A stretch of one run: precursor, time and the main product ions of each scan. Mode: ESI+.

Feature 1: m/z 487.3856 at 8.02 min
145.094 4
149.057 5
191.038 34
191.988 5
197.023 4
209.039 88
209.966 10
224.993 5
243.005 13
405.022 5
423.066 37
424.044 14
432.979 44
433.991 17
450.998 100
451.988 22
468.012 7
468.962 42
469.194 8
469.450 6
469.700 7
470.026 5

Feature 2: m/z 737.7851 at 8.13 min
265.077 6
298.059 12
322.100 5
346.067 84
347.035 18
383.751 15
397.097 11
409.870 6
425.051 32
426.046 6
436.992 19
438.010 18
445.061 62
446.065 14
473.103 97
474.086 23
511.192 19
572.253 100
573.224 26
603.094 6
603.972 20
719.366 10

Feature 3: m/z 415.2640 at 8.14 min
115.096 2
117.053 2
119.044 100
120.045 7
126.996 5
133.048 17
134.034 2
145.053 2
186.975 4
200.057 2
246.980 8
251.045 6
258.904 3
276.970 8
279.013 7
294.911 29
295.932 4
346.365 2
394.992 2
397.025 21
397.903 4
398.099 2

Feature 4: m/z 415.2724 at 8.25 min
117.084 4
119.049 100
120.032 7
126.985 5
127.865 2
133.019 19
134.087 3
145.029 1
151.073 5
246.738 3
246.979 3
258.941 5
276.911 10
278.951 11
280.043 2
294.943 26
329.022 2
378.963 1
396.085 1
396.977 20
397.998 2
404.024 2

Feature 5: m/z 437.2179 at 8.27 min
262.936 3
272.980 6
278.936 4
284.928 4
302.919 100
303.916 13
307.018 3
316.998 5
341.095 4
364.055 4
383.021 3
388.054 3
399.137 9
399.993 3
400.401 4
402.117 3
415.053 4
416.985 12
417.805 6
418.139 4
419.120 10
420.193 4

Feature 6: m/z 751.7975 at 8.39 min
346.063 89
347.020 18
360.094 6
436.974 18
439.087 6
445.063 51
446.124 11
459.107 32
459.992 8
473.084 96
474.120 14
487.127 40
488.075 6
493.072 6
521.070 8
525.141 14
584.197 6
586.232 100
587.253 41
731.373 8
733.310 13
734.304 9

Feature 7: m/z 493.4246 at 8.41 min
219.060 5
267.016 4
294.961 7
295.971 3
301.042 12
302.030 3
346.013 38
347.013 6
349.058 7
350.132 4
380.041 6
394.005 95
395.002 16
407.951 2
422.080 3
448.078 21
449.059 6
465.096 100
466.120 25
475.063 11
476.074 4
477.010 3

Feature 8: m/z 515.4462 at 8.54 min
245.786 9
273.889 13
303.856 6
333.855 35
378.772 8
379.809 100
380.850 16
381.870 21
453.017 8
467.836 33
468.915 63
469.924 16
480.068 7
485.200 8
486.002 8
487.075 33
488.135 15
490.080 6
495.127 10
496.182 11
497.086 13
498.036 11

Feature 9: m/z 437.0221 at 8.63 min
133.066 11
147.059 11
175.035 7
192.998 17
195.115 4
206.994 7
209.020 4
258.949 4
262.936 37
264.038 6
281.692 5
283.037 4
302.963 100
303.953 10
346.965 29
347.936 8
349.060 7
399.037 14
417.034 59
417.930 8
418.853 5
419.115 8

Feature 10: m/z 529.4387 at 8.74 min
197.959 4
348.085 4
354.113 6
380.977 4
382.429 5
387.977 4
402.053 5
406.671 7
409.964 12
411.121 4
452.022 4
467.244 4
483.964 4
490.116 12
492.941 8
495.243 4
501.137 100
502.112 51
503.192 5
509.246 5
510.061 7
511.091 10

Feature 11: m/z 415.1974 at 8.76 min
115.062 3
117.087 2
119.044 100
120.044 6
127.011 7
133.052 13
145.006 2
151.043 3
216.983 2
246.945 6
250.871 2
251.065 2
258.916 4
276.936 11
279.000 11
280.029 2
294.935 24
295.837 2
395.122 2
395.983 2
397.038 17
397.957 2

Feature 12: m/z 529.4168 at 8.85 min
282.798 9
320.297 9
327.073 10
332.900 12
354.006 11
387.959 11
402.876 8
429.178 9
443.902 8
460.959 9
481.045 14
483.011 16
484.227 10
497.303 9
501.167 100
502.084 24
502.291 12
509.165 25
510.173 22
511.066 34
512.118 24
513.137 11

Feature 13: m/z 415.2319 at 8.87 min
119.047 100
120.051 9
126.986 12
133.024 25
136.867 3
144.870 3
151.001 3
187.084 4
227.928 2
246.955 8
258.913 4
276.957 8
278.959 10
294.954 30
295.930 7
319.959 2
359.023 2
395.079 4
396.000 3
396.339 3
396.960 26
398.070 14

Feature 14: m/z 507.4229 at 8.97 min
233.057 8
268.069 8
281.022 7
295.035 9
315.042 13
327.010 7
348.911 9
360.058 35
361.133 8
362.990 9
376.014 7
393.964 43
394.909 13
408.002 55
408.965 12
462.081 16
463.082 10
479.053 100
480.155 31
487.160 8
489.098 12
490.142 23

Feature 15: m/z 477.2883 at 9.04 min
159.022 7
171.053 8
223.116 8
337.108 23
343.970 12
344.905 14
369.150 8
370.982 14
377.975 6
386.997 12
415.005 77
415.149 11
416.043 41
417.031 8
418.946 11
430.997 11
442.147 8
448.835 9
457.118 32
458.050 100
459.021 57
460.161 8

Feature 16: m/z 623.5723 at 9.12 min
350.982 9
368.953 46
369.932 7
405.105 7
423.041 100
424.081 12
441.027 18
461.059 6
477.099 69
478.044 13
495.127 69
496.054 18
551.148 72
552.092 17
553.199 8
559.241 10
569.147 86
570.190 28
575.227 10
600.772 6
604.342 7
605.161 6

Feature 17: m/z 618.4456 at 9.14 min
200.992 5
202.022 2
299.243 1
328.832 5
340.115 2
383.053 3
401.003 12
402.025 7
511.153 3
512.013 1
529.079 30
529.783 4
530.100 3
565.171 2
583.181 5
584.242 2
598.257 11
599.228 7
600.340 3
601.215 100
602.182 22
609.241 1

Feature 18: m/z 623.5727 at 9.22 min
368.955 29
375.265 19
423.005 100
424.022 32
441.174 13
456.254 32
477.202 47
495.184 47
511.089 13
549.130 13
551.075 63
552.110 38
569.151 86
570.119 28
576.031 22
577.867 15
603.136 45
603.922 15
604.245 33
605.279 17
606.062 13
606.380 21

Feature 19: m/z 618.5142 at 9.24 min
295.060 8
356.024 7
401.019 20
436.032 9
453.013 7
459.032 9
471.022 6
476.030 7
483.095 8
505.113 32
506.024 7
529.096 28
530.110 7
563.268 6
584.140 7
598.224 13
598.528 6
599.257 44
599.494 9
600.170 11
601.182 100
602.260 21

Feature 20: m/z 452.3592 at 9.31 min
168.053 28
211.023 25
224.020 28
229.084 19
236.051 22
243.063 35
278.035 62
286.209 17
296.016 67
317.137 25
373.991 18
379.867 27
384.867 18
389.022 15
423.899 45
431.182 20
432.066 40
433.052 31
433.767 16
434.104 46
435.103 100
449.137 16

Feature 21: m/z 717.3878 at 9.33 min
328.008 15
329.011 29
381.181 23
409.074 29
425.011 32
438.996 36
453.013 61
454.039 17
508.135 28
552.182 100
553.165 43
636.251 12
653.232 31
673.270 17
681.294 39
682.270 17
697.142 23
697.386 14
698.242 29
698.960 15
699.310 54
700.235 31

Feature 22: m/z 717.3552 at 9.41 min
322.207 25
381.120 16
425.046 18
426.091 19
439.008 38
453.029 26
453.209 17
508.067 35
552.121 43
553.194 54
636.212 21
653.184 25
662.325 18
670.166 21
673.356 26
677.650 22
681.379 44
681.946 19
697.312 56
698.276 86
699.342 100
700.251 34

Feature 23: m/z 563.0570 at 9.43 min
330.984 24
358.990 25
362.993 25
368.084 45
384.118 24
392.128 64
392.928 28
418.022 25
443.258 38
477.144 26
483.085 25
483.942 43
517.180 29
519.121 45
525.138 25
527.111 95
541.618 28
543.248 94
544.192 53
545.153 100
546.057 36
546.258 38

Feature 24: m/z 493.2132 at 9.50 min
264.873 39
266.925 33
267.980 11
282.939 92
283.879 16
369.887 13
392.076 14
393.954 16
419.864 13
427.213 16
428.974 23
431.058 12
433.004 10
434.820 10
455.110 12
465.109 39
473.085 28
473.976 13
474.241 13
475.092 100
476.114 31
476.398 11

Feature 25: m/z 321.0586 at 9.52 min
107.003 12
109.096 19
123.027 16
133.042 7
144.999 11
149.028 10
171.055 15
177.040 12
179.052 100
179.991 25
187.030 17
192.971 10
199.104 8
203.024 7
205.045 14
233.136 14
261.036 16
265.095 89
275.133 8
284.921 8
303.086 81
303.960 15

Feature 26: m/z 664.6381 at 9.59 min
193.075 4
232.994 4
235.036 3
277.054 12
278.004 4
303.082 3
321.117 5
342.986 4
397.122 3
471.102 3
495.242 3
535.150 9
551.232 9
552.262 5
559.300 3
603.371 7
607.380 17
608.385 5
644.398 4
646.934 9
647.335 100
648.337 28

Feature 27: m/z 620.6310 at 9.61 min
177.117 2
233.069 3
264.943 3
277.090 9
279.098 3
299.051 2
303.134 2
308.990 2
321.052 10
322.092 3
393.960 2
403.060 2
491.088 12
492.126 2
515.213 5
559.221 4
560.279 2
600.338 2
601.215 4
602.295 2
603.292 100
604.224 17

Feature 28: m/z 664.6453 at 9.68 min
260.996 6
352.992 6
460.959 6
495.160 18
496.298 6
521.871 8
535.157 15
550.271 7
551.204 54
552.202 24
600.209 6
601.308 6
603.315 10
607.314 76
608.269 35
608.403 7
626.191 6
644.209 8
645.329 10
646.358 17
647.332 100
648.267 25

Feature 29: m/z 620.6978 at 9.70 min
209.012 6
218.984 4
221.021 5
264.973 5
277.057 20
309.006 4
320.985 8
346.153 4
402.823 5
473.011 5
499.234 6
500.276 4
515.189 8
529.022 4
575.208 7
582.313 6
600.336 14
601.275 21
601.722 6
602.302 12
603.252 100
604.230 13

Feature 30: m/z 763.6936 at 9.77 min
317.122 9
367.023 18
393.013 10
440.958 11
576.476 23
577.386 100
577.603 15
578.413 29
579.363 10
607.272 9
662.952 10
663.323 10
691.302 8
702.116 9
713.022 9
719.316 28
720.293 9
721.441 12
727.137 10
743.220 11
744.249 11
745.370 16

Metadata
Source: Fungi
Mass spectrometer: amaZon X
Preparation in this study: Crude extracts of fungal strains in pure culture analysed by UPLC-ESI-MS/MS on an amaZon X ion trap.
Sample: material: crude extract of pure fungal culture; setting: root endosphere isolate; method: UPLC-ESI-MS/MS, amaZon X
Study: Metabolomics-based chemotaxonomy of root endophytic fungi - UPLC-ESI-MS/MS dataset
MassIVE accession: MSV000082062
